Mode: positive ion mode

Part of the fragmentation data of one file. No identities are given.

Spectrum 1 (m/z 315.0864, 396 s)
strong (>30%): 93.1040 125.8634 183.9246 205.0483

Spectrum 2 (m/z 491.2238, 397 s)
strong (>30%): 73.0684 90.0495 128.0197 183.1123 218.0446 228.9899 468.7793

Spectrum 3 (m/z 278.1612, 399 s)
strong (>30%): 136.0619 278.1613
medium (5-30%): 60.9407 81.1162 98.8781

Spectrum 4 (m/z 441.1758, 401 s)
strong (>30%): 76.1231 85.9880 191.2996 279.1233

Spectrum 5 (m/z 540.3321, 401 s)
strong (>30%): 540.3340
medium (5-30%): 161.7513 466.1209

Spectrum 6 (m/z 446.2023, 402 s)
strong (>30%): 57.9948 68.0553 124.8423

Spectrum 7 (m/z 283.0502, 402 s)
strong (>30%): 55.9344 113.9764 127.9915 155.9869 173.9978
medium (5-30%): 108.0595 129.9720 238.9225

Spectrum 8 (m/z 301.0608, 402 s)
strong (>30%): 53.3575 86.7542 86.8632 105.3511 144.3063

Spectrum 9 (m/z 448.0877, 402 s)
strong (>30%): 77.9161 133.0287 178.0592 228.2014

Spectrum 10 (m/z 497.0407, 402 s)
strong (>30%): 117.0337 145.0287 149.0596 177.0553 194.9743 206.9766

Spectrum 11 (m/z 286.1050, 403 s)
strong (>30%): 53.6532 55.2019 62.3704 66.2790 83.5083 174.9895 286.1032

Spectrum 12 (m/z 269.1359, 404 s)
strong (>30%): 109.8622 140.9286 140.9431 215.8500 269.1372

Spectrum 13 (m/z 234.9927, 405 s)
strong (>30%): 70.1226 82.9943 97.1506 105.0335

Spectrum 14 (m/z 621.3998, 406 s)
strong (>30%): 83.0641 88.4344 327.1121

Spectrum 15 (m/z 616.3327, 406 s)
strong (>30%): 69.0330 85.0286 91.0545 95.0855 105.0696 119.0858 133.1015 269.1908 281.1896 299.1997 359.2206 421.7719 436.2845

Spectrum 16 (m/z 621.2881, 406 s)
strong (>30%): 621.2870
medium (5-30%): 110.9634 230.0940 472.5197 474.2018 550.9206

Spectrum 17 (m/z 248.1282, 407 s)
strong (>30%): 59.0719 165.0457 175.0632 230.0531 248.1278

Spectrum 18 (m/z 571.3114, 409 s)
strong (>30%): 85.4352 91.0540 92.6885 93.0692 121.6286 202.4887 265.1950

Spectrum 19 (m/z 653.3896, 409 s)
strong (>30%): 86.8884 140.9667 145.6922 167.3898

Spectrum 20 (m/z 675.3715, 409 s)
strong (>30%): 675.3705
medium (5-30%): 267.9848 295.7264 417.0638

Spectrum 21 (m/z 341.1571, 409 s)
strong (>30%): 341.1570
medium (5-30%): 193.0809 302.3338 310.8282

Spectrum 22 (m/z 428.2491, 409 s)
strong (>30%): 87.0440

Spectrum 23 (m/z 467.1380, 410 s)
strong (>30%): 89.0389 149.0592 177.0550 178.0579 306.6880
medium (5-30%): 416.3802

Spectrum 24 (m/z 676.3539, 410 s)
strong (>30%): 105.0705 131.0851 134.9810 159.1182 171.1181 177.0556 299.2031

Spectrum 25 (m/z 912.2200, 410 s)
strong (>30%): 177.0544
medium (5-30%): 117.0338 134.0364 135.0441 149.0598 163.0396 247.0289 303.8609

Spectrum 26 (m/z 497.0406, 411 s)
strong (>30%): 89.0385 177.0543 234.9700 248.9844 301.9870 340.0032
medium (5-30%): 55.9342 72.9659 117.0334 119.9468 137.9560 145.0284 149.0600 193.0903 194.9745 217.9237 218.9756 229.2853 230.9761 273.7374 302.0543 363.8777

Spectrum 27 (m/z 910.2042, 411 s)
strong (>30%): 177.0549
medium (5-30%): 117.0339 125.8298 149.0605 163.0393 248.9138 737.8286 880.7863

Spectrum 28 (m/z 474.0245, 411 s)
strong (>30%): 61.9293 77.5247 97.8111 158.7319 252.9895

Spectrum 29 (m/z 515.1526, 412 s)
strong (>30%): 515.1514
medium (5-30%): 95.0310 177.0532 198.1693

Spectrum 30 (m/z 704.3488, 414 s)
strong (>30%): 85.0286 91.0546 95.0858 127.0392 155.0855 169.1017 265.1950 283.2066 339.2961 548.0453 600.3068
